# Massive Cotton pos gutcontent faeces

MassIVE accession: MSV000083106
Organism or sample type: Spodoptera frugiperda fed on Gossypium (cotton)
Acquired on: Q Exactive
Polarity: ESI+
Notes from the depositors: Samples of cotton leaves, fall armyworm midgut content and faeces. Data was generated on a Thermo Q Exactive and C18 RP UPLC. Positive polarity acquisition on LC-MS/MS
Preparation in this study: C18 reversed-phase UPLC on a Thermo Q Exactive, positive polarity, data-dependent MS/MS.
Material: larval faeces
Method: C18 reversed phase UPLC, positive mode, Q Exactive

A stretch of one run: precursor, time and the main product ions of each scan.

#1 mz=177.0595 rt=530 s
++++ (>50%): 128.9509. +++ (20-50%): 135.9453,146.9614. ++ (5-20%): 55.9351,60.0450,88.9690,107.9505,114.9716,117.9350,126.9556,149.0234,153.9369,153.9562,158.9615.

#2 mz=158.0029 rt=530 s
++++ (>50%): 106.9923,125.0027. ++ (5-20%): 78.9978,97.0079,115.9644,116.9620,116.9677,130.0082,158.0014. + (<5%): 105.0551,111.9686,114.0336,148.0190.

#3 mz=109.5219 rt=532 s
++++ (>50%): 77.9993,87.0046. + (<5%): 67.0549,74.9983,77.0017,86.0069.

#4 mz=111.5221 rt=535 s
++++ (>50%): 88.0048,89.0025. +++ (20-50%): 78.9995. ++ (5-20%): 79.0185,79.9972,97.0101. + (<5%): 56.9654,60.0451,98.0077.

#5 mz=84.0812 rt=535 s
++++ (>50%): 56.0502. +++ (20-50%): 84.0813. ++ (5-20%): 76.0798.

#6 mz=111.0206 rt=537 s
++++ (>50%): 88.0048. +++ (20-50%): 78.9995. ++ (5-20%): 79.0185,97.0100. + (<5%): 56.9654,60.0450.

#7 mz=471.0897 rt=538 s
++++ (>50%): 471.0897. ++ (5-20%): 185.0421,308.0293,309.0363. + (<5%): 183.8620,304.7706,357.8095,397.1697,422.8345.

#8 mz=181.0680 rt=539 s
++++ (>50%): 116.9722,131.0857,181.0683. +++ (20-50%): 139.9879. ++ (5-20%): 98.9616,111.9687,146.0634,164.0739. + (<5%): 56.9654,91.0547,97.9920,121.1016,139.9633,163.1115.

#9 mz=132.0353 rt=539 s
++++ (>50%): 88.0048,89.0025. +++ (20-50%): 122.0195. ++ (5-20%): 78.9996,79.0184,79.9974,97.0099,98.0076,99.0036,111.0204,115.9645. + (<5%): 100.0143,104.0089,117.9597.

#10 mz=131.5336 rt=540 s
++++ (>50%): 88.0048. ++ (5-20%): 78.9995,79.0185,97.0100,99.0037,111.0206,115.9644,122.0195. + (<5%): 100.0143.

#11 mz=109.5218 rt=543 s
++++ (>50%): 77.9993,87.0046. + (<5%): 72.9376,86.0069.

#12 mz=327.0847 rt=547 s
++++ (>50%): 263.0422. +++ (20-50%): 95.0164,174.9902,245.0318,281.0525,286.0581. ++ (5-20%): 77.0058,158.9954,170.9952,177.0056,189.0057,227.0213,245.0693,303.8923.

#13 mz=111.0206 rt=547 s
++++ (>50%): 88.0048. +++ (20-50%): 78.9996. ++ (5-20%): 97.0100. + (<5%): 56.9654,79.0184.

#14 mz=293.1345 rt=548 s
++++ (>50%): 229.0922,247.1028. +++ (20-50%): 211.0815,252.1078. ++ (5-20%): 233.0454,270.1187,275.2003. + (<5%): 80.0659,91.8663,143.9039.

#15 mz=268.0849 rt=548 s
++++ (>50%): 245.0696. +++ (20-50%): 227.0590,263.0803. ++ (5-20%): 203.8953,209.0482,217.1798,221.9057,226.9538,244.9644,268.0857. + (<5%): 51.9076,127.9408,153.9818.

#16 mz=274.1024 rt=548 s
++++ (>50%): 251.0869. +++ (20-50%): 233.0765. ++ (5-20%): 215.0656,223.0923. + (<5%): 187.0706,195.0606,205.0819,209.9521,222.9328,250.9266,274.1034.

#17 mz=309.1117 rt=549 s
++++ (>50%): 245.0695. +++ (20-50%): 227.0589,263.0801. ++ (5-20%): 147.0441,209.0484,268.0858. + (<5%): 80.0965,175.2264,218.1996,218.2115,257.1531,291.0487.

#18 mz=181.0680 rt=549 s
++++ (>50%): 116.9722,131.0857,181.0682. +++ (20-50%): 139.9879. ++ (5-20%): 98.9618,111.9688,146.0629,164.0737. + (<5%): 56.9655,91.0548,121.1012,140.9910,163.0391.

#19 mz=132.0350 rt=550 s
++++ (>50%): 88.0048,89.0025. +++ (20-50%): 122.0196. ++ (5-20%): 78.9994,79.9972,97.0100,98.0078,99.0037,111.0206,115.9643,117.9599. + (<5%): 79.0184,100.0144,112.0183.

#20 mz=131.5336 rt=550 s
++++ (>50%): 88.0048. +++ (20-50%): 78.9995,97.0100. ++ (5-20%): 79.0185,115.9642,122.0195. + (<5%): 69.9944,89.9408,91.0545,99.0039,111.0206,116.9721.

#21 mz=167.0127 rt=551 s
++++ (>50%): 84.9602. ++ (5-20%): 102.9706,107.0859,125.9863,149.0961. + (<5%): 93.0704,121.1014,143.9969.

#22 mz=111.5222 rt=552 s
++++ (>50%): 88.0048,89.0025. ++ (5-20%): 78.9996,79.9974,97.0100,98.0077. + (<5%): 56.9656,60.0451,70.0133,79.0185.

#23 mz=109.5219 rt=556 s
++++ (>50%): 77.9994,87.0046. + (<5%): 67.0550,72.9378,74.9982,77.0017,86.0070,89.0091,96.0099.

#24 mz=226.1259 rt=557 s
++++ (>50%): 117.9801,161.9697. +++ (20-50%): 114.9566,115.9643,143.9591,143.9969,161.9451,162.0075,181.0680. ++ (5-20%): 84.9602,126.9558,140.9957,179.9555,184.9608.

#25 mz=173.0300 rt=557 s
++++ (>50%): 150.0143. +++ (20-50%): 122.0195,132.0038. ++ (5-20%): 104.0090,173.0301. + (<5%): 80.9933,99.0037,130.9664,148.9773,149.9796.

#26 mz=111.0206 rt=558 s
++++ (>50%): 88.0048. +++ (20-50%): 78.9995. ++ (5-20%): 97.0100. + (<5%): 56.9655,60.0451,79.0185.

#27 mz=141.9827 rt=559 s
++++ (>50%): 118.9677. ++ (5-20%): 59.9309,65.8988,68.0375,71.9740,75.9144,100.0169,100.9571,112.1278,141.9829.

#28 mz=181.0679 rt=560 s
++++ (>50%): 131.0858,181.0683. +++ (20-50%): 116.9722,139.9879. ++ (5-20%): 98.9617,111.9686,146.0634,164.0738. + (<5%): 56.9655,121.1013.

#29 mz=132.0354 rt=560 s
++++ (>50%): 88.0048,89.0025. +++ (20-50%): 122.0195. ++ (5-20%): 78.9995,79.9972,97.0100,98.0076,99.0037,100.0144,112.0182,115.9643,116.9723,117.9597. + (<5%): 79.0184.

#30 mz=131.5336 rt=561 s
++++ (>50%): 88.0048. ++ (5-20%): 78.9995,79.0184,97.0101,111.0208,115.9644,122.0194. + (<5%): 99.0037,100.0144,116.9719.

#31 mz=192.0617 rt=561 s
++++ (>50%): 128.0195. +++ (20-50%): 110.0091. ++ (5-20%): 82.0144,100.0249,123.9646,146.0299,151.0350. + (<5%): 68.9829,72.0450,86.9934,96.9956,105.0038,113.9640,169.0351.

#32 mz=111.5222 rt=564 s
++++ (>50%): 88.0048,89.0025. +++ (20-50%): 78.9996. ++ (5-20%): 79.9972,97.0100,98.0077. + (<5%): 56.9655,60.0451,79.0184,80.0349.

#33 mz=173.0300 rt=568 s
++++ (>50%): 150.0143. +++ (20-50%): 122.0195,132.0038. ++ (5-20%): 99.0038,104.0090,173.0303. + (<5%): 128.9510,130.9666,131.9300,148.9769,149.9787.

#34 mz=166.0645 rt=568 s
++++ (>50%): 102.0223,142.9670. +++ (20-50%): 84.0120,113.0439,120.0326. ++ (5-20%): 56.9655,97.9917,98.9236,115.9641,125.0379,138.0995,151.0755,161.8482.

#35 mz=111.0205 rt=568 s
++++ (>50%): 88.0048. +++ (20-50%): 78.9996. ++ (5-20%): 97.0100. + (<5%): 56.9655,60.0451.

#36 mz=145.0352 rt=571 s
++++ (>50%): 121.9664,122.0195. ++ (5-20%): 62.9297,103.9558,104.0091,105.0702,145.0351. + (<5%): 93.0370,97.0080,117.0700,130.0775.

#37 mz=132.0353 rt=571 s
++++ (>50%): 88.0048,89.0025. +++ (20-50%): 122.0195. ++ (5-20%): 78.9995,79.9972,97.0099,98.0076,99.0036,100.0142,115.9642,117.9597. + (<5%): 79.0185,111.0205,116.9722.

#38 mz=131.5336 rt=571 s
++++ (>50%): 88.0048. ++ (5-20%): 78.9995,97.0100,99.0037,115.9645,122.0195. + (<5%): 79.0185,100.0145,111.0208,116.9722.

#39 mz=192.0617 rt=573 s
++++ (>50%): 128.0194. +++ (20-50%): 110.0090. ++ (5-20%): 82.0143,100.0246,123.9645,146.0299,151.0356. + (<5%): 68.9828,86.9933,96.9956,105.9540,133.1010,169.0346.

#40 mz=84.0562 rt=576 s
++++ (>50%): 84.0562. +++ (20-50%): 56.0503.

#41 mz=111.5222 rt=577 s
++++ (>50%): 88.0048,89.0025. +++ (20-50%): 78.9996. ++ (5-20%): 79.9973,97.0099,98.0077. + (<5%): 56.9654,60.0451,92.8610.

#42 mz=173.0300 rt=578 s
++++ (>50%): 150.0142. +++ (20-50%): 122.0195,132.0037. ++ (5-20%): 104.0090,173.0302. + (<5%): 80.9933,99.0036,128.9510,130.9667,148.9771,149.9406.

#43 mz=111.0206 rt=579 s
++++ (>50%): 88.0048. +++ (20-50%): 78.9996. ++ (5-20%): 79.0184,97.0100. + (<5%): 56.9654,60.0450.

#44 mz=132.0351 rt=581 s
++++ (>50%): 88.0048,89.0025. ++ (5-20%): 78.9996,79.0184,79.9973,97.0100,98.0076,100.0142,111.0205,115.9644,117.9596,122.0196. + (<5%): 99.0036,116.9720.

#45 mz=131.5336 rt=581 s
++++ (>50%): 88.0048. ++ (5-20%): 78.9996,79.0185,97.0101,115.9644,122.0194. + (<5%): 70.0132,99.0037,100.0143,111.0207,116.9723.

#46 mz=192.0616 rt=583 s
++++ (>50%): 128.0194. +++ (20-50%): 110.0090. ++ (5-20%): 82.0143,100.0248,123.9646,146.0299,151.0354. + (<5%): 68.9828,86.9934,96.9956,105.0038,113.9639,118.9843,169.0350.

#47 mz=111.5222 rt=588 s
++++ (>50%): 88.0048,89.0026. +++ (20-50%): 78.9996,79.9972. ++ (5-20%): 97.0099,98.0076. + (<5%): 56.9654,60.0450,77.0523,105.9567.

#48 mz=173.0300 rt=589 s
++++ (>50%): 150.0143. +++ (20-50%): 122.0195,132.0037. ++ (5-20%): 104.0090,173.0302. + (<5%): 80.9933,99.0038,128.9507,130.9664,145.0353,148.9771,149.9405,149.9776.

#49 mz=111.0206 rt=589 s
++++ (>50%): 88.0048. +++ (20-50%): 78.9996. ++ (5-20%): 97.0100. + (<5%): 56.9655,79.0184.

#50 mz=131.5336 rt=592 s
++++ (>50%): 88.0048. ++ (5-20%): 78.9996,79.0184,97.0101,115.9643,122.0193. + (<5%): 116.9723.

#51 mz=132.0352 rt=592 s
++++ (>50%): 88.0048,89.0025. ++ (5-20%): 78.9995,79.9972,97.0101,98.0077,99.0036,111.0207,112.0183,115.9643,117.9596,122.0194. + (<5%): 79.0185,100.0144.

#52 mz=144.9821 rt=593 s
++++ (>50%): 121.9664,122.0195. ++ (5-20%): 62.9297,103.9560,104.0090,144.9821. + (<5%): 80.9933,93.0371,117.0703.

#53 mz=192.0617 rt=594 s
++++ (>50%): 128.0194. +++ (20-50%): 110.0090. ++ (5-20%): 82.0144,100.0247,123.9645,146.0299,151.0353,169.0347. + (<5%): 68.9827,86.9932,96.9956,146.9801,151.0244,168.9402.

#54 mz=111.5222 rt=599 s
++++ (>50%): 88.0048,89.0025. ++ (5-20%): 78.9995,79.9973,97.0100,98.0077. + (<5%): 56.9655,79.0185.

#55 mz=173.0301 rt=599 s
++++ (>50%): 150.0143. +++ (20-50%): 122.0195,132.0037. ++ (5-20%): 104.0091,173.0301. + (<5%): 80.9933,99.0039,128.9508,130.9665,131.9299,148.9771,149.9406,149.9795.

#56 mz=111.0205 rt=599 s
++++ (>50%): 88.0047. +++ (20-50%): 78.9995. ++ (5-20%): 97.0099. + (<5%): 56.9655.

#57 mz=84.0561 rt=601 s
++++ (>50%): 84.0561. +++ (20-50%): 56.0502.

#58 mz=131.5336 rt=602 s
++++ (>50%): 88.0048. ++ (5-20%): 78.9996,97.0101,115.9644,122.0195. + (<5%): 79.0184,99.0038,100.0145,111.0204,116.9721.

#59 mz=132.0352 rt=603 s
++++ (>50%): 88.0048,89.0025. ++ (5-20%): 78.9996,79.0185,79.9972,97.0101,98.0078,100.0144,115.9644,117.9596,122.0194. + (<5%): 99.0037,111.0207,112.0182.

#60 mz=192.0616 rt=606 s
++++ (>50%): 128.0195. +++ (20-50%): 110.0091. ++ (5-20%): 82.0144,100.0249,123.9645,146.0298,151.0354,169.0347. + (<5%): 72.0450,86.9932,96.9957,146.9800,150.0216,168.9400.

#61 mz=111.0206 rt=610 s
++++ (>50%): 88.0048. +++ (20-50%): 78.9995. ++ (5-20%): 97.0100.

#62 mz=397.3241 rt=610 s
++++ (>50%): 397.3244. +++ (20-50%): 379.3136. + (<5%): 60.9180,69.0455,96.0802,189.8882,216.9571,230.9491,333.2424.

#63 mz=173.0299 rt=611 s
++++ (>50%): 150.0143. +++ (20-50%): 122.0195,132.0037. ++ (5-20%): 104.0091,148.9771,173.0301. + (<5%): 80.9933,89.9404,99.0035,128.9507,130.9665,149.9798.

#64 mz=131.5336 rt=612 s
++++ (>50%): 88.0048. ++ (5-20%): 78.9995,79.0184,97.0100,115.9643. + (<5%): 69.9943,94.9687,111.0206,116.9721,122.0193.

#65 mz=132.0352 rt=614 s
++++ (>50%): 88.0047,89.0024. ++ (5-20%): 78.9996,79.0184,79.9973,97.0099,98.0076,100.0144,111.0205,112.0183,115.9643,122.0192. + (<5%): 69.9944,117.9598.

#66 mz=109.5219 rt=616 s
++++ (>50%): 77.9994,87.0046. ++ (5-20%): 81.0704,94.0418. + (<5%): 65.9929,67.0548,74.9982,79.0547,86.0068,89.0088,91.0547,98.0140,107.0496.

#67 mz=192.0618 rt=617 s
++++ (>50%): 128.0194. +++ (20-50%): 110.0090. ++ (5-20%): 82.0145,96.9955,100.0246,123.9647,146.0298,151.0353. + (<5%): 68.9827,86.9933,134.1048,151.0241,168.9828,169.0347.

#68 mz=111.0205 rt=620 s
++++ (>50%): 88.0048. +++ (20-50%): 78.9996. ++ (5-20%): 97.0100. + (<5%): 56.9654,60.0450.

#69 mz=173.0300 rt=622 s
++++ (>50%): 150.0142. +++ (20-50%): 122.0194,132.0036. ++ (5-20%): 173.0299. + (<5%): 80.9933,99.0036,104.0089,107.9507,128.9509,130.9664,148.9769,149.9401,149.9777.

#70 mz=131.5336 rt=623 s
++++ (>50%): 88.0047. ++ (5-20%): 78.9995,79.0185,97.0100,115.9643. + (<5%): 104.0089,111.0207,122.0194.

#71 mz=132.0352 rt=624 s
++++ (>50%): 88.0047,89.0025. ++ (5-20%): 78.9995,79.9973,97.0099,98.0077,100.0143,111.0205,115.9642,117.9593,122.0195. + (<5%): 79.0186,99.0036,116.9720.

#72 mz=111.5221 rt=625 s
++++ (>50%): 88.0047,89.0025. ++ (5-20%): 78.9995,79.9973,97.0100,98.0076. + (<5%): 56.9654,79.0184.

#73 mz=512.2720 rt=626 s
++++ (>50%): 194.9406,217.9566. +++ (20-50%): 212.9506,215.9758,235.9667. ++ (5-20%): 85.0803,113.0365,166.9459,176.9302,205.9685,215.9623,258.9842,402.1642,415.1945.

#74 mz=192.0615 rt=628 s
++++ (>50%): 128.0194. +++ (20-50%): 110.0090. ++ (5-20%): 82.0143,96.9956,100.0247,123.9646,146.0298,151.0353. + (<5%): 72.0450,86.9934,109.0652,118.9842,146.9805,169.0347.

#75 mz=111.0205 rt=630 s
++++ (>50%): 88.0048. +++ (20-50%): 78.9995. ++ (5-20%): 97.0100. + (<5%): 60.0450,77.9994.

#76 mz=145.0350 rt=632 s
++++ (>50%): 121.9664,122.0195. ++ (5-20%): 62.9297,103.9561,104.0089,145.0352. + (<5%): 60.9871,75.0266,82.9827,93.0370,97.0083,117.0701.

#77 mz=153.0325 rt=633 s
++++ (>50%): 89.0025. +++ (20-50%): 79.9972,112.0182. ++ (5-20%): 88.0048,98.0078,100.0144,101.0123,102.0223,111.9687,117.9597,130.0169,135.9702,140.9754. + (<5%): 111.0205.

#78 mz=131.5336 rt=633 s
++++ (>50%): 88.0047. +++ (20-50%): 78.9996. ++ (5-20%): 97.0100,115.9642. + (<5%): 97.0769,102.9187,116.9724.

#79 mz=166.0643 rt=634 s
++++ (>50%): 102.0222,142.9669. +++ (20-50%): 84.0118. ++ (5-20%): 120.0328,124.9566,125.0381. + (<5%): 83.9302,96.0447,121.9871,124.9775,130.9920,137.0139,143.0483,151.0758.

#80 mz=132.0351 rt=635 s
++++ (>50%): 88.0048,89.0025. ++ (5-20%): 78.9995,79.0184,79.9972,97.0100,98.0077,100.0144,111.0204,112.0183,115.9645,117.9597,122.0192. + (<5%): 116.9718.

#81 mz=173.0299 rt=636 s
++++ (>50%): 150.0143. +++ (20-50%): 122.0195,132.0037. ++ (5-20%): 104.0089,130.9666,148.9771,173.0301. + (<5%): 80.9933,89.9403,99.0038,128.9510,145.0353,149.9408,149.9798.

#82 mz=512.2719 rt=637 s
++++ (>50%): 194.9406,217.9567. +++ (20-50%): 212.9512. ++ (5-20%): 86.0794,133.8990,143.0901,150.9668,166.9457,176.9306,234.0003,235.9672,258.9831,295.2005,325.8889.

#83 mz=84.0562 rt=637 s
++++ (>50%): 84.0561. +++ (20-50%): 56.0501. + (<5%): 57.0703.

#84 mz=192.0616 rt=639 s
++++ (>50%): 128.0194. +++ (20-50%): 110.0090. ++ (5-20%): 82.0142,96.9956,100.0248,109.0651,123.9645,146.0298,151.0354. + (<5%): 68.9828,86.9933,118.9842,146.9801,169.0347.

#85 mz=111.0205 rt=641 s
++++ (>50%): 88.0048. +++ (20-50%): 78.9996. ++ (5-20%): 97.0100. + (<5%): 56.9655.

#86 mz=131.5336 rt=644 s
++++ (>50%): 88.0048. +++ (20-50%): 78.9995. ++ (5-20%): 79.0184,97.0101,115.9644. + (<5%): 100.0145,111.0205,116.9721,122.0194.

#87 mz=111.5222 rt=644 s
++++ (>50%): 88.0047,89.0025. ++ (5-20%): 78.9996,79.9973,97.0100,98.0078. + (<5%): 56.9655,60.0451,79.0183.

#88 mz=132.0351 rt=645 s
++++ (>50%): 88.0047,89.0025. ++ (5-20%): 78.9995,79.0184,79.9971,97.0099,98.0076,100.0144,111.0205,112.0182,115.9643,117.9596,122.0193. + (<5%): 116.9718.

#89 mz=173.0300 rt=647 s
++++ (>50%): 150.0142. +++ (20-50%): 122.0194,132.0037. ++ (5-20%): 99.0036,104.0089,148.9771,173.0299. + (<5%): 89.9402,107.9506,128.9508,130.9663,131.9298,149.9407,149.9788.

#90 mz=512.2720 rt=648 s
++++ (>50%): 194.9407,217.9566. +++ (20-50%): 212.9511. ++ (5-20%): 166.9455,176.9303,205.9691,219.9848,235.9671,258.9825. + (<5%): 56.0794,233.8439,234.0007,286.6836,467.2329.

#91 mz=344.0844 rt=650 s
++++ (>50%): 194.9407,217.9566. +++ (20-50%): 212.9512. ++ (5-20%): 95.0162,166.9457,235.9671,326.2576. + (<5%): 77.0058,176.9295,205.9690,258.9829,265.0190,280.0427,283.0294.
